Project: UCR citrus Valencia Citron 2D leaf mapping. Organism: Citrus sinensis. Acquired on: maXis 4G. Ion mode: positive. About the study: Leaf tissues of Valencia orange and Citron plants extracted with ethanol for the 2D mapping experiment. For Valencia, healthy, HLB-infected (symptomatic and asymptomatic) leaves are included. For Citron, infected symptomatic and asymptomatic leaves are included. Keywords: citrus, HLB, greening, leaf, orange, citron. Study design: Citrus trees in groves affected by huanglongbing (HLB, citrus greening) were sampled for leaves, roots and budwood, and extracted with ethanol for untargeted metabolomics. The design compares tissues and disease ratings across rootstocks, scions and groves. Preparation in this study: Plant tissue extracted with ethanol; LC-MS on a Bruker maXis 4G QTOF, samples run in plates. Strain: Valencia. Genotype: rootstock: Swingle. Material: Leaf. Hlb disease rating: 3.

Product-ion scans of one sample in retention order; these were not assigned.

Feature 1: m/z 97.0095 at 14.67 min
87.0046	100
88.9529	34
97.0092	48

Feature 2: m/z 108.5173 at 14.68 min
86.0065	11
87.0042	100
95.0110	8
95.0285	4
96.0091	46
96.0298	5
97.0282	5
98.0131	60
98.9458	5
100.0163	7
102.9469	4
104.0377	4
105.0146	10
106.0142	11

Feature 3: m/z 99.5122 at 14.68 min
77.9979	3
78.9987	3
86.9876	3
87.0041	10
88.0044	30
89.9996	6
92.9406	2
94.9439	3
96.0087	15
97.0096	100
98.0087	19

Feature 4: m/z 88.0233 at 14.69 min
78.0004	100
86.5053	64

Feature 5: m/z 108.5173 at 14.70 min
85.9442	3
86.0078	10
86.8692	3
87.0047	87
90.9515	6
95.0106	6
96.0096	100
96.9984	5
97.0136	8
98.0131	56
98.9817	3
99.9493	5
104.8839	4
105.0147	7

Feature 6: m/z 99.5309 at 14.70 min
78.9967	6
87.0036	56
88.0048	32
88.0224	8
90.9434	8
91.0062	6
93.0008	5
96.0079	47
97.0095	100
97.0306	11
98.0087	19

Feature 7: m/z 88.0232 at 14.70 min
74.9345	37
82.9971	32
86.0056	100

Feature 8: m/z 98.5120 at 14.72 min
77.9976	7
87.0044	100
87.0975	4
88.0020	5
89.0117	3
90.9479	2
94.9600	3
95.0075	6
96.0093	82
97.0089	26

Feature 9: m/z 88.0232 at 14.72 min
78.0035	100

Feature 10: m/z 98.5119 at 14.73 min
77.9980	5
86.0071	7
87.0048	81
87.0584	3
88.0039	5
88.1017	3
90.9480	8
91.1163	3
94.0019	3
95.0111	2
96.0089	100
97.0091	18

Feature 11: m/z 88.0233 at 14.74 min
86.0067	100
86.5069	52

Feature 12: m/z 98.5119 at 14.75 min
78.0029	4
82.9966	4
86.0067	4
86.9711	3
87.0040	85
88.0238	5
89.0675	2
90.9476	7
95.0114	12
96.0092	100
97.0098	11

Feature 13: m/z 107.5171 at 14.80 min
76.9990	14
79.0203	12
86.0057	100
87.0075	15
89.9404	18
95.0129	40
96.0037	12
97.0142	25
97.9518	15
97.9920	14
104.0384	16

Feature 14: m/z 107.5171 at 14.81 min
78.9901	19
80.1006	17
84.0144	28
86.0075	50
95.0124	100
95.0297	14
97.0063	16
97.0285	20
98.0208	14
99.0030	17

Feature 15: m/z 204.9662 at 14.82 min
106.9938	29
114.9709	32
128.9515	48
131.9713	30
143.0547	34
151.1829	33
153.9528	44
156.9739	38
160.0189	100
172.0272	89
180.9457	29
181.9498	96
194.9467	27
201.0695	30

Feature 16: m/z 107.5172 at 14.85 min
86.0071	92
95.0104	100
96.0139	19
98.0119	29

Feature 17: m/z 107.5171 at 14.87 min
86.0069	100
90.9039	10
97.0051	13
99.0114	15
104.9221	5

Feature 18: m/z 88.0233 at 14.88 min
77.9991	100

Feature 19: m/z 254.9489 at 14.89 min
153.9769	13
169.9329	32
183.9169	12
186.9352	16
203.9384	17
204.9381	19
213.9201	100
214.9214	13
214.9729	15
219.9308	21
220.9447	12
231.9347	66
252.9475	15
254.9475	49

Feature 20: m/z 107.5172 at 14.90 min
78.9967	10
86.0075	93
87.0037	13
95.0134	100
96.0099	34
98.0126	19
104.0355	14
105.0035	22

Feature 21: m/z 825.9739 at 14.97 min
263.8988	15
264.8878	12
337.8937	20
449.9013	11
581.9368	27
615.9713	11
625.0753	11
662.0537	12
693.9447	18
695.9376	21
762.4827	12
767.8676	11
822.0175	20
825.9680	100

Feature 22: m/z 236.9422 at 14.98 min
118.0455	10
167.9352	16
168.9237	23
169.9334	54
183.9137	25
186.9342	24
190.9686	10
195.9210	13
203.9427	23
204.9431	16
211.9395	11
212.9367	10
213.9213	100
231.9299	42

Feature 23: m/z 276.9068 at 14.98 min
168.9271	33
169.9338	17
182.9100	14
186.9339	39
201.9209	12
204.9478	19
211.9274	19
213.9212	100
231.9306	32
234.9514	40
236.9381	22
252.9627	21
254.9466	15
255.9484	15

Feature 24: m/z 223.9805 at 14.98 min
96.9399	12
97.9719	11
113.9655	26
117.9796	26
131.9729	22
137.9573	12
141.9561	35
155.9768	19
159.9680	100
162.9256	10
175.9800	12
184.9657	20
199.9960	12
200.9775	16

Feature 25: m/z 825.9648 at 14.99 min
261.9117	12
263.9072	22
317.9311	10
337.8976	20
339.8896	14
467.9223	10
581.9356	19
583.9243	18
637.6973	9
693.9453	25
737.5697	14
743.1095	11
766.3660	11
825.9648	100

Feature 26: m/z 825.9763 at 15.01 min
173.0136	8
245.8931	13
263.9038	12
265.9049	10
293.9298	10
357.9092	8
469.9065	9
543.9630	10
561.9404	8
693.9441	27
715.6124	8
737.0847	9
821.9949	7
825.9728	100

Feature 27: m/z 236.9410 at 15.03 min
168.9240	30
169.9334	20
186.9405	9
192.9553	7
195.9111	22
201.9254	7
202.9205	6
203.9371	26
204.9479	17
213.9230	100
214.9220	8
217.8619	6
221.9395	7
231.9241	11
